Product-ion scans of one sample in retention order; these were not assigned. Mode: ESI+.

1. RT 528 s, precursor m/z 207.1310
107.0464 11
131.1042 11
148.0868 19
165.1129 100
166.0988 31
188.0784 12

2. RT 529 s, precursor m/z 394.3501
148.0089 7
166.1020 14
168.0401 17
254.0497 16
323.2543 16
346.9365 13
377.1840 11
392.2028 12
392.3308 10
394.3472 100

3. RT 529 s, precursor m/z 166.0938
124.0839 40
126.0649 3
148.0860 4
166.0970 100

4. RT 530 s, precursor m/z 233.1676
150.0688 100
173.0286 11
190.9073 47

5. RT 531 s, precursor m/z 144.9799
85.0450 6
101.0631 6
104.0436 31
121.9649 100
131.9637 7
144.9824 47

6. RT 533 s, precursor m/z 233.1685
86.0965 100
124.0884 31
148.0102 47
151.0636 34
162.0972 36

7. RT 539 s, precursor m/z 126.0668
85.0402 14
126.0667 100

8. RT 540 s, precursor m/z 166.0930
121.0745 2
124.0872 13
125.0857 2
127.0644 1
148.0818 2
149.0993 2
151.0074 2
166.0970 100

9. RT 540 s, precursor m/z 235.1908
86.0967 100
104.0075 12
169.0418 25
207.0814 12

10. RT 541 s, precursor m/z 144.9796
84.0569 7
85.0374 18
102.0684 4
103.9527 15
104.0454 20
121.9662 100
129.0293 10
131.9588 16
144.9800 90

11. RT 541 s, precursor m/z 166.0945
124.0860 21
125.0710 5
149.8253 1
166.0977 100

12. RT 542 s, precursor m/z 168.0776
108.0635 97
125.0899 100
126.0669 54
150.0662 96
151.0078 53

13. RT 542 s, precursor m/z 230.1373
128.0389 16
152.0473 11
230.1387 100

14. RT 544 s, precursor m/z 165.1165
84.0425 6
124.0858 54
125.0664 6
148.0674 5
148.0904 5
165.1134 100

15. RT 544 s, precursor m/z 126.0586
125.0875 66
125.1111 7
126.0338 4
126.0668 100
126.0970 10

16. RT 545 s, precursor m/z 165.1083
86.0571 26
124.0874 100
125.0723 28
148.0870 40
149.0678 28

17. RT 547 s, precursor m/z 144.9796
101.0743 9
102.0619 8
103.0533 11
104.0464 27
121.9653 66
122.9714 10
129.0306 13
131.9614 7
144.9832 100

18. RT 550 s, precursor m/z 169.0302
150.0627 33
151.0081 8
152.0102 48
169.0341 100

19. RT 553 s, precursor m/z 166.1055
83.0636 12
124.0867 100
125.0808 19
151.0153 15

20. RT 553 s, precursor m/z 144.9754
103.9525 14
104.0434 7
121.9652 100
123.9609 7
131.9640 13

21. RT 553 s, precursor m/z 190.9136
125.0735 100
146.0996 81
167.9454 61
175.0236 91
176.1139 72

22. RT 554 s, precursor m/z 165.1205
124.0885 100
125.0695 35
148.0907 26

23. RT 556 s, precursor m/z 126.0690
125.0871 62
126.0655 100
126.0895 15

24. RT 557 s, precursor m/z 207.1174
104.0457 25
149.0074 17
150.0635 18
157.0460 17
165.1118 100
166.0949 31
166.1232 23

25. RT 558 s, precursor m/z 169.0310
127.0591 20
151.0131 27
152.0052 100
152.0696 7

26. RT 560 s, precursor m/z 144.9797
102.0326 23
102.0781 22
103.0507 18
103.9548 43
104.0465 100
121.9672 89
122.9672 18
131.9624 15
144.9801 84

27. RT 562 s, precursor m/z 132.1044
86.0984 47
121.9627 24
132.1016 100

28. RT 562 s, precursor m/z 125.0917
124.0876 100
125.0842 35
125.1097 2

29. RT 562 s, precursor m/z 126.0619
125.0802 100
125.1301 1
126.0657 66
126.0943 5

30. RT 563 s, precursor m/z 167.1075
85.0391 33
124.0889 100
125.0763 35
151.0136 7
152.0128 27

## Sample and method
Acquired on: maXis
Run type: blank
Project: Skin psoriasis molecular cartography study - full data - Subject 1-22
